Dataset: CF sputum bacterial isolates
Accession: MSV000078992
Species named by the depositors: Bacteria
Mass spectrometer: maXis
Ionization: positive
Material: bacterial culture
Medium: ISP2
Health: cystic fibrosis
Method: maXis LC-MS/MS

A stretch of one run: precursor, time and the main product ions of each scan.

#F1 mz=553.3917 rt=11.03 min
strong (>30%): 313.1770 314.1800
medium (5-30%): 111.1033 123.1071 149.1243 153.1207 172.9759 173.0753 189.0872 259.9084 263.1993 265.1889 265.9638 267.1852 283.2509 286.2961 311.2963 313.0222 316.1805 355.0616 451.2388 455.3221 538.5211 550.4473 550.6249 551.2691 551.6251 553.3870

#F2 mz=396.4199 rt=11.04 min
strong (>30%): 396.4187
medium (5-30%): 61.9380 130.1569 143.0001 153.0469 173.0911 180.1719 184.8947 184.9786 187.1470 188.9012 202.0653 220.9938 221.1121 226.9427 227.1526 281.1320 285.0284 319.0028 319.2090 333.1644 340.3500 341.3655 342.3602 382.3533 390.8852 394.2200
weak (<5%): 393.1897

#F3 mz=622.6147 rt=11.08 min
strong (>30%): 311.2956 312.2968 338.3432 622.6161
medium (5-30%): 101.0608 107.0805 131.0600 131.0987 133.0813 137.1236 145.1163 158.0872 159.1346 177.1064 199.1606 202.0405 205.1148 213.1796 237.1350 257.2091 366.2277 391.1854 451.1725 455.1961 468.2820 607.3994 620.5983 620.6350

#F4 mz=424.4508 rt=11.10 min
strong (>30%): 51.9404 95.0791 109.0595 138.1221 142.9929 150.9960 157.1375 172.0612 180.9739 184.8851 186.2172 226.1191 228.2272 252.0872 256.2901 289.0428 291.1573 296.6898 355.2231 357.1400 386.9731 403.6534 422.1928 422.2255 424.4472
medium (5-30%): 107.9569 215.0741 405.9311

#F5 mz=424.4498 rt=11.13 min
strong (>30%): 424.4447
medium (5-30%): 114.9803 129.9814 134.9957 135.0200 146.9740 154.8311 163.1391 167.0272 184.2048 185.8829 190.8938 191.1192 209.0847 214.2107 227.1728 242.2438 256.2543 256.3053 264.1846 283.1696 298.2777 315.6738 322.1507 340.3538 393.1962 410.2182 422.3674

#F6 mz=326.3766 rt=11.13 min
strong (>30%): 125.0882 158.9604 166.0541 203.0188 209.1135 241.1084 245.8769 261.8936 265.1394 266.0181 268.2618 270.1649 283.2600 306.3410 307.1634 309.1436 310.2325 324.7628
medium (5-30%): 209.1883 293.2037

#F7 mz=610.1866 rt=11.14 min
strong (>30%): 285.0050 355.0651
medium (5-30%): 133.0781 167.0401 180.0805 189.1467 193.1268 239.0907 242.9159 249.9273 265.2463 284.2788 300.0568 302.2077 320.9520 324.9026 340.3080 356.0747 357.0641 374.0797 401.0025 415.0339 416.0353 505.3028 577.5069 606.5156 606.5793 607.9226

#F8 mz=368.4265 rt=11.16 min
strong (>30%): 325.3312 368.4260
medium (5-30%): 101.0524 129.9842 136.9204 156.9902 162.1219 166.0544 172.0923 184.8836 228.1338 241.1273 242.1293 254.9665 268.2623 281.1883 282.2736 298.2267 303.1844 324.3154 354.1511 366.1993 366.4012

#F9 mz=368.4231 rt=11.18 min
strong (>30%): 368.4218
medium (5-30%): 107.9608 140.0012 147.1141 184.8861 193.0413 244.1487 261.0541 323.9139 324.3201 325.3658 339.1458 340.2202 366.2295
weak (<5%): 114.0457 132.0726 166.1260 166.1491 274.1366

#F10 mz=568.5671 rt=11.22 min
strong (>30%): 226.9509 283.2596 284.2920 311.2942 312.3253 568.5635
medium (5-30%): 67.0830 89.9300 111.1116 133.0832 158.9592 159.9610 193.1109 200.9469 228.9643 265.9606 284.2685 288.1540 297.9489 307.2935 308.0857 310.3076 331.3439 331.8801 371.1661 394.1134 454.9656 565.3719

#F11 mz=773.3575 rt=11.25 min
strong (>30%): 133.0800 429.0923 773.3625
medium (5-30%): 70.8886 108.0664 156.0842 156.9828 175.1307 177.0448 186.1139 211.0316 241.1098 261.2216 264.1948 346.7841 355.0630 357.0664 467.3678 474.1406 501.9865 507.2960 519.9660 553.3818 606.9922 679.1405 709.3967 711.3736 770.6993

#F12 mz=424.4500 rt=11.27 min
strong (>30%): 184.8866 202.9005 256.2574 424.4499
medium (5-30%): 140.9566 145.0536 156.1664 163.0203 170.9903 173.0728 186.2255 202.0258 203.9022 204.9205 215.1035 221.0618 229.2384 242.8393 243.2425 251.0208 257.2626 281.1320 284.2899 321.1350 369.8871 383.7903 405.3063 418.4853

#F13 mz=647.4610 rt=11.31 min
strong (>30%): 647.4564
medium (5-30%): 101.0565 129.9776 173.0727 213.1179 214.1211 226.9448 239.9582 245.9463 263.9850 265.9605 308.9417 336.9956 339.2419 347.1773 389.3565 424.2025 427.7914 430.1443 436.7426 440.1504 441.2942 546.7425 591.3931 593.3894 640.3134 645.3931 645.5030

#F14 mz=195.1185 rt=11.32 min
strong (>30%): 134.0881 150.1223
medium (5-30%): 93.0472 93.0913 120.0729 120.8504 122.0959 122.9857 130.0479 137.1162 146.0906 151.0449 151.1256 152.0565 155.0842 169.0704 170.0837 177.0516 178.0611 180.0784 181.0785 182.0757 182.0945

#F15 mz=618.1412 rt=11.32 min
strong (>30%): 149.0398 150.0404 223.0754 239.0910 240.0897 284.0427 287.0022 288.0016 300.0598 301.0542 302.0586 356.0659 357.0648 358.0674 359.0641 360.0644 418.0300 424.9900 615.1380 616.1366
medium (5-30%): 115.0788 221.0765 241.0856 361.0599 363.0335 420.0312 424.0025 618.1330

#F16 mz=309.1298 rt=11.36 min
strong (>30%): 107.9577 122.0912 132.0771 145.0244 158.9530 160.9686 172.0008 177.0525 196.9894 199.1229 218.8688 227.0830 238.1304 239.0677 247.1203 248.1284 266.2714 267.1487 291.1498 291.1872 294.1142 306.0975
medium (5-30%): 109.0925 134.0532 260.0970

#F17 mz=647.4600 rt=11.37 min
strong (>30%): 647.4540
medium (5-30%): 46.9768 118.1163 133.0759 144.0676 149.1117 158.9606 162.0863 175.0883 184.8861 201.1297 269.0479 283.2702 295.0772 312.1631 318.8101 321.2267 349.2741 392.3015 403.2329 403.9044 510.2526 532.4747 557.8831 580.3796 591.5429 645.3359 645.5906

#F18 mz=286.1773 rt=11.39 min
strong (>30%): 175.0574 186.0494
medium (5-30%): 106.0799 113.9844 116.9734 118.0562 129.9845 146.0474 148.0330 174.0505 174.0978 176.0590 187.0518 187.0791 188.0661 192.1253 199.0927 200.0624 214.0776 216.0997 228.1403 240.1680 243.1402 251.1218 273.1633 274.1440 284.2934 284.3148

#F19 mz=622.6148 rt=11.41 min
strong (>30%): 338.3416 622.6144
medium (5-30%): 133.0830 139.1512 156.9837 158.0849 158.9633 166.0862 196.1149 199.1272 199.8353 233.1752 242.8434 252.8756 258.1357 263.2012 265.9644 274.9297 297.2672 311.2961 312.2931 313.1753 327.7661 339.3441 339.3827 340.3519 351.2910 553.3802

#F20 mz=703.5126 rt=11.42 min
strong (>30%): 703.5179
medium (5-30%): 123.9391 144.0758 145.9975 158.9579 179.0901 186.1150 186.1801 193.1256 200.1364 226.9467 232.8958 253.0711 259.1211 262.1919 265.9585 289.6838 292.9574 301.0491 311.1292 313.3158 377.2022 508.8461 552.7206 591.3923 654.6583 665.5408 701.5656

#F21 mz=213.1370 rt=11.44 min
strong (>30%): 52.9331 88.9139 127.0466 131.0676 137.0648 137.9701 142.0759 145.0941 152.8670 157.0865 158.0895 169.0806 170.0781 171.0838 180.0676 182.0943 183.0850 184.0925 186.0838 186.1221 196.0915 196.1110 197.0927 198.1032 198.1390 199.1176 210.1250 211.1172

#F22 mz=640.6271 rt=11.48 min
strong (>30%): 117.0852 124.0736 129.9798 164.1015 178.1053 186.1194 197.9693 265.9538 281.9296 311.2968 313.3299 350.8120 356.3524 447.4470 578.5798 610.1041 618.3631 640.6230
medium (5-30%): 50.9272 131.0982 146.1169 167.1099 177.1031 191.1252 236.1455 384.3903 556.2504 638.4404

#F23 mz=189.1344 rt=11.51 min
strong (>30%): 108.0750 156.0730 158.0927 159.0862 160.0950 171.0865 173.1023 174.1112
medium (5-30%): 115.0493 116.9434 118.0606 121.0825 124.8441 130.0634 131.0689 134.0560 134.0905 136.1071 145.0686 147.0885 148.1057 161.0955 163.0535 170.1616 172.0865 173.0808 175.1181 186.1097

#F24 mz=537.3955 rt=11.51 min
strong (>30%): 256.2602 311.2960 537.3917
medium (5-30%): 90.9747 116.9434 119.0050 123.9321 129.9836 150.0613 156.9832 184.0950 221.1301 234.1598 236.2010 239.1025 265.9642 270.9680 284.2936 297.9905 301.0688 345.9740 366.1280 419.1046 434.7581 449.4112 471.5330 499.2322 522.5382

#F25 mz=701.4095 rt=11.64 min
strong (>30%): 253.0672 685.4298 701.4075
medium (5-30%): 115.0954 158.0810 159.1434 161.1123 181.0428 191.1273 199.0889 207.0154 218.1566 255.0770 255.2295 260.1671 266.9564 274.0669 287.1876 303.1731 309.1363 329.1369 357.1554 521.8896 543.9896 552.8513 563.4929 666.5361 687.4346

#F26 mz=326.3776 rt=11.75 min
strong (>30%): 129.9804 151.1066 324.1702 326.3775
medium (5-30%): 107.9594 123.9354 129.9441 130.0326 157.9097 175.9540 185.1010 207.1001 210.9314 215.1480 222.9926 251.1194 268.2572 269.2814 272.1325 282.1180 296.7835 324.2705

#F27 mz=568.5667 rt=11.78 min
strong (>30%): 177.1114 226.9476 284.2835 294.9383 298.3375 568.5668
medium (5-30%): 87.9449 129.9829 153.0840 172.1136 185.1845 192.9868 203.1644 239.1425 274.7540 283.2604 284.3070 285.1698 285.3027 295.0886 298.2619 305.1700 311.2826 313.2937 355.0850 377.1546 488.1632 526.3517

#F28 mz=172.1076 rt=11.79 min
strong (>30%): 57.0027 115.0478 116.0532 119.0678 120.8875 132.0751 143.0715 144.0746 145.0712 155.0556 155.0743 156.0720 157.0779 158.0888 159.0874 160.0949 170.0909 172.1066
medium (5-30%): 118.0605 128.0582 130.0547 131.0801 142.1591 142.9406 145.0272 146.0713 158.9660 168.0759

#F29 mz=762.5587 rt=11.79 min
strong (>30%): 100.1060 101.0695 101.0925 102.0872 102.1203 213.2544 222.0894 227.0446 240.0845 254.1606 273.1597 282.0418 295.1053 299.0582 301.0615 358.0655 429.0909 431.0911 446.9592 455.9590 505.1041 552.3324 607.3984 608.4046 663.4558 663.5505 664.3276 664.4492

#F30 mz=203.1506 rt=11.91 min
strong (>30%): 171.0861 188.1257
medium (5-30%): 54.9438 100.9483 104.0523 116.9635 117.0505 125.9375 130.0612 143.0616 144.0771 146.0950 147.0851 153.0685 160.0927 160.1076 172.1077 173.1040 174.1118 175.1146 183.0941 185.0809 185.0998 186.0828 186.1116 187.1207 200.1264 201.1471

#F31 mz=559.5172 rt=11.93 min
strong (>30%): 559.5171
medium (5-30%): 103.0689 130.1028 133.0835 136.0794 173.0732 175.1340 200.9530 213.1039 214.2265 218.9141 225.9283 227.9605 252.2428 315.1774 340.3577 343.2193 359.8702 364.0491 374.1050 418.1119 433.2292 458.2828 472.6835 492.9405 518.9976 523.4716 546.3486

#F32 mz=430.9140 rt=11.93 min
strong (>30%): 129.9772 130.9870 134.9977 147.1100 148.9279 158.9574 162.9876 175.0023 178.9886 184.8816 231.2102 250.8890 252.1638 259.2840 297.8020 311.2837 324.1805 429.3178 429.4072
medium (5-30%): 132.9986 133.1684 146.9652 161.0200 161.1008 297.8947 312.2912

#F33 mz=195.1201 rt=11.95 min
strong (>30%): 117.0361 119.0682 122.0897 123.0920 135.0926 136.1097 138.0618 138.0829 138.1226 139.0900 139.1276 140.0443 149.0558 149.1223 150.1250 150.1810 151.1212 153.0621 165.1411 169.0839 178.0583 181.0796 182.0897
medium (5-30%): 118.0262

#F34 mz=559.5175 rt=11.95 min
strong (>30%): 559.5186
medium (5-30%): 129.9790 151.0821 169.1538 184.9007 221.1128 253.0367 256.2624 269.2453 270.8572 283.2618 312.3055 313.2696 315.1741 345.2054 388.1809 443.4052 461.3633 463.3569 463.5197 493.2942 514.2407 529.4246 533.3366 556.5479 557.3508 557.4045 557.4353

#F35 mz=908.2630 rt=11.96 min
strong (>30%): 355.0680 356.0748 429.0882
medium (5-30%): 110.0199 211.8194 215.1362 221.0802 226.1498 239.0899 240.0893 260.9560 270.9980 285.0094 295.1016 296.1839 299.0596 301.0623 344.0198 353.1575 359.0248 369.1250 373.0708 430.0889 431.0844 432.1018 465.2174 652.1553 874.2447

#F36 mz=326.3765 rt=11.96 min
strong (>30%): 326.3770
medium (5-30%): 89.9133 117.0835 129.9780 156.9810 158.9565 176.1202 186.2180 190.1151 199.1073 209.1148 218.0966 234.0385 242.1088 255.9249 259.1176 279.1947 310.2766 324.1628

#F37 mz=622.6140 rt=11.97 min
strong (>30%): 338.3371 622.6107
medium (5-30%): 115.0811 133.0821 156.9830 159.1391 159.9609 171.1022 201.1190 209.0796 216.9193 242.2783 253.2036 263.1871 265.9624 303.1779 308.1555 311.2936 312.2958 313.1744 313.3355 318.2606 340.3551 365.3188 383.3226 386.2339 403.2460 464.1266

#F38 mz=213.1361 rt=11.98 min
strong (>30%): 56.9997 109.1385 142.0476 157.0727 158.0904 168.0791 169.0733 171.1010 182.0800 183.0892 184.1014 186.0859 195.0887 196.0972 196.1042 197.0988 198.1160 199.1093 200.1328 201.0879 211.1197
medium (5-30%): 107.9590 121.0801 141.0652 159.0914 167.0663 185.1095 199.1338

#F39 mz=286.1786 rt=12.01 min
strong (>30%): 142.9738 150.8076 162.0482 174.0528 175.0563 177.1242 186.0515 187.0520 188.0637 201.0831 227.1972 269.1984 270.1145 272.1279 273.1529
medium (5-30%): 86.9251 170.0573 184.0891 198.1026 210.8755 228.8948 233.8944 269.1168 271.2785 273.1266 283.3309 284.1352 286.1763

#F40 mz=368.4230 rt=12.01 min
strong (>30%): 368.4240
medium (5-30%): 48.9056 98.9098 100.0707 100.1026 115.1043 117.8960 161.0118 186.8882 187.9860 214.9222 233.1100 248.1319 279.1037 284.1654 320.1476 324.3334 325.3266 329.1885 345.0449 353.1897
weak (<5%): 190.0347

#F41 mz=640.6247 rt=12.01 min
strong (>30%): 640.6160
medium (5-30%): 59.0763 92.8627 103.0725 133.0773 140.0225 145.0798 177.1057 189.0049 214.1034 245.0016 253.2888 279.1902 283.2539 298.8730 311.2914 312.3265 319.2512 328.0776 348.9251 372.1628 374.2191 397.2789 423.7883 429.3561 489.2923 492.7796 617.7149

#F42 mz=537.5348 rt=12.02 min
strong (>30%): 129.9798 282.2743 283.2816 299.0598 299.3006 311.2933
medium (5-30%): 103.0685 123.0739 147.9916 156.9804 167.0508 175.0044 181.9441 197.9711 210.8612 226.9455 239.1543 255.8984 260.0975 265.1401 265.9604 267.1525 281.2899 283.2574 284.2806 423.1335 535.4962 537.5278

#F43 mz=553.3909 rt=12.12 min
strong (>30%): 313.1790 314.1821 553.3895
medium (5-30%): 143.0788 149.0320 151.1429 207.0336 210.9048 226.9429 241.0939 263.1960 271.2758 271.9808 286.0102 312.1648 313.2407 315.1786 329.2361 330.7794 337.1968 355.2010 417.4036 443.4418 453.3759 535.4785 550.5129 550.6323 551.6328

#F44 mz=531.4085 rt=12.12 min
strong (>30%): 104.9924
medium (5-30%): 53.9646 105.0088 105.9974 107.9592 113.1258 125.1265 127.1421 129.9845 133.0282 169.1884 175.1389 177.0163 177.1060 184.8834 197.9686 226.9521 241.2082 257.0426 277.2063 283.2511 309.2079 327.8405 328.9041 343.1560 361.1426 502.2549 529.4645

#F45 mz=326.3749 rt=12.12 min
strong (>30%): 326.3766
medium (5-30%): 90.9689 107.0802 107.9632 159.0640 159.0865 159.1669 172.1083 209.1287 217.9198 228.1373 234.1384 235.8830 241.0321 245.1983 261.8850 283.0938 283.1942 291.0592 303.2855 314.7708 318.2360 324.3698

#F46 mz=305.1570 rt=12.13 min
strong (>30%): 113.0540 158.9696 212.2431 283.3114
medium (5-30%): 109.0929 111.1117 114.0546 114.9040 115.0597 147.0832 148.9543 156.9806 160.9641 234.1079 235.9135 274.1045 276.1605 285.0857 286.2525 290.1671 291.1013 303.1781

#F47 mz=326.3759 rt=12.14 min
strong (>30%): 296.2201 326.3752
medium (5-30%): 129.9888 158.9570 164.0198 167.1021 177.9512 186.2170 213.8269 217.0948 258.0861 282.1231 288.0488 307.1848 307.2545 324.1700 324.3727
weak (<5%): 138.8853 283.1400

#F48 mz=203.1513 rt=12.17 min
strong (>30%): 78.8820 89.9621 97.8659 98.9574 118.9571 120.0381 129.0538 130.0616 133.0602 134.0604 135.0482 158.0967 160.1112 171.0870 172.1062 173.1026 174.1067 185.1019 186.1091 187.1167 188.0953 188.1209 188.1438 189.1296 189.1501 201.1380
medium (5-30%): 117.0616 159.0888

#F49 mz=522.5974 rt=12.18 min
strong (>30%): 522.5956
medium (5-30%): 98.9732 112.9099 129.9867 175.9612 193.1468 200.9469 212.0011 226.2508 226.9487 230.9827 248.8478 256.8064 264.2727 277.1365 277.7230 300.8958 302.7727 311.2857 316.1699 360.0203 362.8268 377.1232 385.1711 419.2221 478.5223 482.2288 509.2387

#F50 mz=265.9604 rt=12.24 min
strong (>30%): 107.9760 129.9604 159.0626 168.9107 208.0572 213.8069 220.0744 221.8085 224.0903 226.0016 226.1153 233.0633 234.0849 236.0492 236.0920 238.0923 239.1126 248.0826 248.1108 249.0925 250.0857 250.1063 251.1093 251.1345 264.1318
medium (5-30%): 218.0721 223.0921 224.1154

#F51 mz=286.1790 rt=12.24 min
strong (>30%): 100.0499 105.0318 109.8821 123.0931 138.1015 143.0477 145.0510 146.0289 157.0692 161.1040 174.0244 175.0311 185.8801 186.0202 186.0429 187.0292 188.0408 198.0536 200.0393 200.0717 226.0465 240.1072 241.2029 255.0558 286.1792
medium (5-30%): 124.9320 253.0993 272.0972
